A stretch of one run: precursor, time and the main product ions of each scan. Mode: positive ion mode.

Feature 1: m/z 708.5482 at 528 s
strong (>30%): 327.0789 365.1380 383.1402 439.2038 495.2656 496.2739 663.4549 664.4589
medium (5-30%): 384.1483 665.4694

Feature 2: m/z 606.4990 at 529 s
strong (>30%): 117.0912 173.1516 231.1918 597.9582 598.4557 599.4716 600.4501
medium (5-30%): 227.1951 598.9683 600.9318

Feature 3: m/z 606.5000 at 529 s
strong (>30%): 173.1554 597.9576 598.4558
medium (5-30%): 115.1101 117.0914 231.1932 269.7220 289.2404 598.9523 600.4371

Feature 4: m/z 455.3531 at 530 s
strong (>30%): 175.0163
medium (5-30%): 181.1221 187.1516 193.0283 316.1714 373.2393 395.3617 402.4269 409.3351 453.3535

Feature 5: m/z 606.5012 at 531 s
strong (>30%): 173.1547 597.9540 598.4584 598.9618
medium (5-30%): 115.1127 117.0910 231.1968 269.7216 599.4537 600.4320

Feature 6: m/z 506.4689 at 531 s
strong (>30%): 171.1378 227.2018
medium (5-30%): 169.1963 172.1412 173.1474 215.1670 228.2041 329.7935 489.4131 490.4117

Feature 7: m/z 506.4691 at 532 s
strong (>30%): 171.1380
medium (5-30%): 172.1417 195.1250 199.1671 227.2003 228.2009 465.3734 489.4177 490.4131 503.3568

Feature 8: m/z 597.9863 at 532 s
strong (>30%): 115.1115 117.0899 141.1120 173.1540
medium (5-30%): 123.0826 231.1950 233.1737 243.1783 269.7187 327.7590

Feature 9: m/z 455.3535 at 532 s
strong (>30%): 175.0153
medium (5-30%): 123.1179 170.1623 177.0224 191.1794 191.9113 193.0266 322.0552 341.2022 354.8356

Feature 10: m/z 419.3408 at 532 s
strong (>30%): 149.0235
medium (5-30%): 127.1466 150.0260 167.0335 275.1571 275.1913 276.1672 293.1717 377.3373 417.3291

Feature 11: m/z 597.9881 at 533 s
strong (>30%): 115.1121 173.1532 231.1954 269.7188
medium (5-30%): 141.1114 175.1336 214.1556 233.1729 298.7412 356.7829

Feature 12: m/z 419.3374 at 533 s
strong (>30%): 149.0232
medium (5-30%): 121.0290 127.1511 141.1125 150.0269 167.0324 200.9556 290.1143 293.1734 417.3400

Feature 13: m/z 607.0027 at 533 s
strong (>30%): 173.1537 597.9547 598.4573
medium (5-30%): 115.1126 117.0923 231.1943 233.1748 598.9596 600.4316 600.9382

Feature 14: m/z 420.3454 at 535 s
strong (>30%): 149.0236
medium (5-30%): 121.1054 127.1484 150.0264 151.0275 167.0333 272.9988 313.2637 341.2092 405.3473

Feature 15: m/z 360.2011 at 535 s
strong (>30%): 105.0337 163.0755
medium (5-30%): 106.0358 164.0784 209.1197

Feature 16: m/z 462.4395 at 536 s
strong (>30%): 171.1376 227.1989
medium (5-30%): 149.0259 172.1398 185.1524 211.2383 228.2024 243.9413 297.2622 445.3789

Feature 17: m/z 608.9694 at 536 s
strong (>30%): 606.4687 606.9703
medium (5-30%): 115.1117 117.0911 173.1542 529.4097 597.9542 598.4572 598.9574 600.4371

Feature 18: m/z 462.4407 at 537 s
strong (>30%): 171.1373
medium (5-30%): 100.9663 149.0245 172.1425 173.1418 225.1242 227.1960 269.8774 275.9139 445.3929

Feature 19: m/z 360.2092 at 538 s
strong (>30%): 163.0750
medium (5-30%): 105.0342 164.0784
weak (<5%): 92.0583 107.9659 158.9649 221.1240 268.2599

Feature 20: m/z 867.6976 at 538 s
strong (>30%): 173.1537 174.1582 231.1941 233.1737 316.1596
medium (5-30%): 99.0774 111.1202 115.1089 175.1320 561.9197

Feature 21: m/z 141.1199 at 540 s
strong (>30%): 112.0873
medium (5-30%): 98.0706

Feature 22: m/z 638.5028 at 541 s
strong (>30%): 635.4866 635.9929 636.4917
medium (5-30%): 117.0888 173.1537 626.9824 627.4727 629.4561 629.9670 636.9949

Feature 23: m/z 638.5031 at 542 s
strong (>30%): 635.4879 635.9908 636.4903
medium (5-30%): 173.1539 214.1485 269.7204 626.9786 627.4741 629.9539 636.9939

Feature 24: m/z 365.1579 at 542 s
strong (>30%): 107.9701 111.1159 141.1100 156.9807 162.9043 243.0992 326.9973 338.0691

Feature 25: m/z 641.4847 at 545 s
strong (>30%): 637.9670 638.4691 638.9703
medium (5-30%): 173.1534 214.1534 330.2356 629.4508 629.9576 639.4720
weak (<5%): 639.9728

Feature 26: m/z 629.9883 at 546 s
strong (>30%): 173.1532 231.1956 269.7159 298.7400 626.9719 627.4787 627.9749
medium (5-30%): 233.1729 359.2599 628.4810

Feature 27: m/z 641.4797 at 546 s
strong (>30%): 637.9674 638.4694 638.9692
medium (5-30%): 173.1539 629.4512 629.9526 639.4695 639.9690
weak (<5%): 115.1109 630.4588

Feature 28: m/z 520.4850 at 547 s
strong (>30%): 171.1384 185.1552
medium (5-30%): 172.1422 184.8875 299.1645 324.9266 477.3133 503.4344 510.8831 518.3544

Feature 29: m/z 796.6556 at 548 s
strong (>30%): 227.2002
medium (5-30%): 228.2035 255.2339 291.2311 310.1960 335.9161 350.2701 355.2738 365.1446 794.6461

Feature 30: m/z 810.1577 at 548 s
strong (>30%): 133.0866 157.0830 173.1514 231.1931 283.2614 291.2124 329.9848 375.1584 807.9821 808.6243

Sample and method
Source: Homo sapiens
MS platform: maXis
Study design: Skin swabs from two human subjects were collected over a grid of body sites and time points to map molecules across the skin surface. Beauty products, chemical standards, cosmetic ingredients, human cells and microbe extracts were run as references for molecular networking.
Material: skin swab
Project: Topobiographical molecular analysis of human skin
